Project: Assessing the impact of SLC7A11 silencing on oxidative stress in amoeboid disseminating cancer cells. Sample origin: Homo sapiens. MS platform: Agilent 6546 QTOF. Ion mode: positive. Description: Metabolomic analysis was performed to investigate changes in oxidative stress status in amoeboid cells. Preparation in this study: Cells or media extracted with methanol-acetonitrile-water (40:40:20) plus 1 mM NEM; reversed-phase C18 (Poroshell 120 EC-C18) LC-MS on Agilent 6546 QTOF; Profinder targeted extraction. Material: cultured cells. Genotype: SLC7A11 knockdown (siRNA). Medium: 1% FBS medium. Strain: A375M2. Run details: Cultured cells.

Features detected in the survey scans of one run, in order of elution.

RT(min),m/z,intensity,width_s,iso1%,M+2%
19.56,270.241,7.0e3,5,-,-
19.56,866.645,6.8e3,5,-,-
19.56,523.227,6.2e3,9,-,-
19.58,318.238,7.7e3,7,-,-
19.59,538.442,2.5e4,13,-,-
19.59,457.274,9.8e3,6,-,-
19.61,556.272,1.0e4,5,-,-
19.61,533.411,6.1e3,14,-,-
19.61,793.311,5.8e3,6,-,-
19.61,784.581,5.5e3,7,-,-
19.61,479.286,5.4e3,4,-,-
19.61,787.614,5.4e3,7,-,-
19.63,235.131,2.2e4,6,-,-
19.63,471.290,1.2e4,9,28,-
19.63,577.201,9.2e3,5,-,-
19.63,322.236,8.9e3,8,-,-
19.64,315.134,2.4e4,6,20,-
19.64,203.105,2.3e4,7,17,-
19.64,435.196,1.9e4,6,28,-
19.64,277.178,1.9e4,9,22,-
19.64,575.330,1.1e4,6,-,-
19.64,595.238,8.7e3,6,49,-
19.64,179.106,8.2e3,9,-,-
19.64,209.152,5.8e3,10,-,-
19.66,813.562,1.2e4,10,63,33
19.66,845.518,7.3e3,5,48,-
19.66,575.214,6.8e3,5,-,-
19.66,927.383,5.9e3,8,47,-
19.68,367.164,7.1e3,11,-,-
19.68,1085.801,6.2e3,7,-,-
19.68,732.547,5.7e3,31,-,-
19.69,476.272,2.4e4,7,32,-
19.69,569.379,1.2e4,39,-,-
19.69,498.254,9.5e3,7,-,-
19.69,460.412,8.7e3,5,-,-
19.69,773.361,6.4e3,4,60,-
19.71,454.290,2.3e4,9,37,-
19.71,365.112,1.3e4,5,-,-
19.71,1052.859,9.0e3,15,-,-
19.71,571.217,8.2e3,5,46,-
19.71,841.348,8.2e3,11,49,-
19.71,665.557,5.9e3,4,-,-
19.71,345.184,5.9e3,12,-,-
19.71,497.275,5.8e3,56,-,-
19.73,381.144,2.3e4,7,26,-
19.73,801.491,1.0e4,6,59,-
19.73,879.515,8.5e3,5,69,-
19.73,539.213,6.9e3,5,-,-
19.73,1199.843,6.6e3,15,-,-
19.73,570.311,5.4e3,14,-,-
19.74,451.228,1.1e4,17,35,-
19.74,558.270,6.7e3,4,-,-
19.76,723.294,6.5e3,5,-,-
19.76,696.681,6.5e3,24,-,-
19.76,321.238,5.9e3,35,-,-
19.76,548.330,5.5e3,15,47,-
19.78,701.311,1.5e4,5,30,-
19.78,757.467,1.5e4,6,48,-
19.78,679.329,1.2e4,7,49,-
19.78,366.137,1.0e4,11,-,-
19.78,452.517,6.9e3,4,-,-
19.78,530.420,6.8e3,4,-,-
19.78,752.510,6.2e3,5,-,-
19.79,458.283,9.6e3,6,-,-
19.79,502.287,8.5e3,9,-,-
19.81,437.191,1.8e4,6,28,-
19.81,399.235,1.8e4,6,21,-
19.81,416.262,1.7e4,6,-,-
19.81,480.305,7.5e3,8,41,-
19.81,758.564,5.7e3,20,-,-
19.83,713.440,2.0e4,6,46,-
19.83,565.294,1.0e4,5,-,-
19.83,262.142,7.9e3,5,-,-
19.83,887.391,6.6e3,10,48,-
19.83,680.301,6.3e3,4,-,-
19.83,708.486,6.0e3,6,-,-
19.83,709.468,5.4e3,6,-,-
19.84,1019.604,2.4e4,6,54,26
19.84,526.273,1.8e4,5,28,-
19.84,955.421,1.3e4,4,82,-
19.84,225.111,1.2e4,5,-,-
19.84,512.282,1.2e4,6,-,-
19.84,467.224,1.1e4,5,-,-
19.86,552.302,7.1e3,6,47,-
19.86,530.319,6.8e3,8,34,-
19.88,669.415,2.6e4,6,46,17
19.88,293.173,1.9e4,6,21,-
19.88,565.229,1.7e4,9,-,-
19.88,519.410,1.4e4,5,40,-
19.88,480.402,8.8e3,4,29,-
19.88,665.440,8.2e3,6,45,-
19.88,664.458,7.9e3,7,-,-
19.88,315.155,6.8e3,4,-,-
19.89,665.452,5.5e3,7,-,-
19.91,565.527,8.4e3,5,-,-
19.91,594.293,7.2e3,5,-,-
19.93,691.327,1.1e4,5,-,-
19.94,511.191,1.5e4,5,-,-
19.94,529.425,1.2e4,4,-,-
